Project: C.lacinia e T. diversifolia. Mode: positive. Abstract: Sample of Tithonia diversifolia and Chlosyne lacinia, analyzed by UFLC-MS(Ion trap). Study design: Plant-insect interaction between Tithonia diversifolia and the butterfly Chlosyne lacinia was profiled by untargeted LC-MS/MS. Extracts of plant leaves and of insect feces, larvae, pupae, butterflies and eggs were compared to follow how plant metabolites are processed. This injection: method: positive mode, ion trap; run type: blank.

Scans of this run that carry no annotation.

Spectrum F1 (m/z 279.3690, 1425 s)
BEGIN PEAKS
219.1165 [100]
149.1052 [60]
201.0948 [19]
205.1188 [19]
150.0231 [5]
END PEAKS

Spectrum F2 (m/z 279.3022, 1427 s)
BEGIN PEAKS
219.1187 [100]
149.1212 [47]
201.0625 [27]
205.1118 [21]
END PEAKS

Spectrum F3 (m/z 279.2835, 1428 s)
BEGIN PEAKS
219.0766 [100]
149.1280 [74]
201.1736 [29]
205.1570 [17]
243.2105 [4]
END PEAKS

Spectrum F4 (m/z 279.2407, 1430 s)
BEGIN PEAKS
219.1566 [100]
149.1073 [41]
205.1171 [21]
201.0877 [12]
238.0235 [8]
223.2084 [6]
END PEAKS

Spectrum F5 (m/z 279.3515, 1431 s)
BEGIN PEAKS
219.0900 [100]
205.1075 [27]
149.1150 [24]
201.0495 [14]
249.1484 [4]
201.2186 [3]
166.9921 [3]
END PEAKS

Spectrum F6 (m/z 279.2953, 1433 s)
BEGIN PEAKS
219.1256 [100]
149.1028 [74]
205.1046 [24]
201.1588 [18]
191.0518 [6]
204.8218 [4]
END PEAKS

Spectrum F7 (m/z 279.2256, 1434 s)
BEGIN PEAKS
219.1292 [100]
149.1302 [50]
201.0818 [11]
205.1407 [9]
260.2733 [5]
164.1986 [4]
233.2730 [4]
161.2108 [3]
END PEAKS

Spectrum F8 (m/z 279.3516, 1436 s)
BEGIN PEAKS
219.1329 [100]
149.1094 [51]
205.1476 [32]
201.1108 [25]
END PEAKS

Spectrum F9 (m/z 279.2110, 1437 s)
BEGIN PEAKS
219.1410 [100]
149.1382 [73]
201.1088 [33]
205.1055 [29]
207.1827 [7]
251.0233 [6]
267.0237 [5]
261.1796 [3]
END PEAKS

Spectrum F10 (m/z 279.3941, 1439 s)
BEGIN PEAKS
219.1223 [100]
149.1345 [41]
205.1679 [16]
201.1830 [9]
261.1649 [6]
190.9929 [3]
243.2731 [3]
END PEAKS

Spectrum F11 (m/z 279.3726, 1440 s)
BEGIN PEAKS
219.1239 [100]
149.0733 [62]
205.1211 [30]
201.1153 [17]
220.2122 [4]
261.1614 [4]
END PEAKS

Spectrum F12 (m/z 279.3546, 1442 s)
BEGIN PEAKS
219.1218 [100]
149.1587 [39]
205.1172 [11]
201.0363 [11]
220.2108 [6]
END PEAKS

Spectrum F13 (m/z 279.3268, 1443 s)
BEGIN PEAKS
219.1295 [100]
149.1214 [73]
205.1116 [30]
201.1259 [6]
END PEAKS

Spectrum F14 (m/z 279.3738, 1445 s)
BEGIN PEAKS
219.1229 [100]
149.0953 [55]
205.1784 [25]
201.1178 [16]
222.9922 [5]
167.1793 [5]
END PEAKS

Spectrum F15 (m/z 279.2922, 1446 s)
BEGIN PEAKS
219.1461 [100]
149.1219 [51]
205.1065 [41]
191.1874 [8]
261.2178 [7]
201.0892 [7]
233.0549 [6]
243.0855 [6]
224.2415 [4]
END PEAKS

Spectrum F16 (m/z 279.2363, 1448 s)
BEGIN PEAKS
219.1349 [100]
149.1169 [44]
205.1363 [15]
201.1092 [5]
223.1740 [4]
END PEAKS

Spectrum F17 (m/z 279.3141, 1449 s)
BEGIN PEAKS
219.1072 [100]
149.1151 [65]
201.0654 [19]
205.1626 [15]
END PEAKS

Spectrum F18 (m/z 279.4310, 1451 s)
BEGIN PEAKS
219.1312 [100]
149.0963 [34]
205.0953 [17]
201.0986 [9]
END PEAKS

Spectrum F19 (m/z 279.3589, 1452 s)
BEGIN PEAKS
219.1124 [100]
149.1573 [50]
205.1332 [14]
201.2292 [6]
END PEAKS

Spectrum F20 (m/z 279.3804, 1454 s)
BEGIN PEAKS
219.1163 [100]
149.1112 [48]
205.1581 [23]
201.0938 [16]
202.1486 [7]
132.9918 [3]
END PEAKS

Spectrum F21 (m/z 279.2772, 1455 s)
BEGIN PEAKS
219.1012 [100]
149.1046 [99]
201.1021 [28]
205.1165 [18]
261.2131 [8]
199.1171 [5]
191.1794 [4]
END PEAKS

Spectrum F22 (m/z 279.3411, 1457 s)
BEGIN PEAKS
219.1062 [100]
149.1279 [43]
205.1401 [24]
261.2731 [6]
END PEAKS

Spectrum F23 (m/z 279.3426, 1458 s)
BEGIN PEAKS
219.1502 [100]
149.1436 [39]
201.0066 [16]
205.1291 [15]
267.0878 [9]
223.1481 [6]
END PEAKS

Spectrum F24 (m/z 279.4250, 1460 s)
BEGIN PEAKS
219.1192 [100]
149.1212 [45]
205.1058 [40]
201.0946 [31]
191.1478 [8]
201.2520 [6]
223.1689 [6]
173.0956 [4]
233.1170 [3]
END PEAKS

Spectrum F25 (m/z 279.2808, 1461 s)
BEGIN PEAKS
219.1503 [100]
149.1231 [30]
201.1455 [15]
205.1447 [10]
END PEAKS

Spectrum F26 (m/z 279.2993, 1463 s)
BEGIN PEAKS
219.1075 [100]
149.1175 [57]
205.1420 [24]
201.1318 [20]
152.9918 [5]
END PEAKS

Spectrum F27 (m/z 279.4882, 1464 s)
BEGIN PEAKS
219.1089 [100]
149.1250 [29]
201.1097 [14]
205.1211 [12]
254.2423 [6]
220.1170 [3]
191.1482 [3]
END PEAKS

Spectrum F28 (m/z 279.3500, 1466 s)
BEGIN PEAKS
219.1452 [100]
149.1149 [52]
205.1069 [40]
201.1236 [23]
255.0858 [6]
222.7913 [4]
END PEAKS

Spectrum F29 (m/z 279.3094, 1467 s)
BEGIN PEAKS
219.1401 [100]
149.0828 [48]
205.1275 [21]
201.1040 [19]
242.8670 [4]
173.2132 [4]
230.2107 [3]
END PEAKS

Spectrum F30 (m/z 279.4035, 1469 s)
BEGIN PEAKS
219.1250 [100]
149.1556 [48]
201.1448 [19]
204.9417 [16]
END PEAKS
